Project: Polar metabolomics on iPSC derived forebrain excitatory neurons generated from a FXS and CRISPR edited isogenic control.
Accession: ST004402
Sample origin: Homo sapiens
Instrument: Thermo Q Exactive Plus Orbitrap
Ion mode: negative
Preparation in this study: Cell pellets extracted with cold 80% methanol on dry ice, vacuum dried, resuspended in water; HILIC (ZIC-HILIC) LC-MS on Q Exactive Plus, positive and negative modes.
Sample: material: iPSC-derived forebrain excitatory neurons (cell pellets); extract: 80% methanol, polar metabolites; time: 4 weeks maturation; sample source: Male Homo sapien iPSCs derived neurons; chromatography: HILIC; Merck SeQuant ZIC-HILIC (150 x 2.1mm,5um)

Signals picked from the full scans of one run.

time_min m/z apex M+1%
8.20 179.055 2.2e5 -
8.20 283.114 1.2e5 7
8.20 307.114 4.5e4 -
8.20 152.995 4.4e4 -
8.20 283.103 3.3e4 -
8.20 201.041 3.3e4 -
8.20 366.109 5.7e4 -
8.22 367.105 2.1e5 18
8.22 89.042 9.7e4 -
8.22 192.988 5.7e4 -
8.22 310.126 4.8e4 -
8.25 113.023 2.0e5 -
8.25 71.012 1.2e5 -
8.25 154.946 7.6e4 -
8.25 143.034 5.5e4 -
8.25 154.086 4.6e4 -
8.25 90.932 4.1e4 -
8.25 349.162 3.4e4 11
8.27 112.050 2.5e5 -
8.27 242.052 6.9e4 -
8.27 131.045 5.2e4 -
8.27 112.984 3.9e4 -
8.30 346.056 2.3e5 10
8.30 239.140 1.6e5 14
8.30 108.055 1.2e5 -
8.30 152.046 1.0e5 -
8.30 286.102 8.9e4 9
8.30 115.014 5.3e4 -
8.30 94.040 5.2e4 -
8.30 238.072 5.0e4 -
8.30 144.019 4.7e4 -
8.30 124.039 4.2e4 -
8.30 215.057 4.2e4 -
8.30 168.041 3.9e4 -
8.30 162.959 3.9e4 -
8.30 153.030 3.9e4 -
8.30 149.054 3.8e4 -
8.30 125.023 3.5e4 -
8.30 208.062 3.4e4 -
8.30 164.065 3.3e4 -
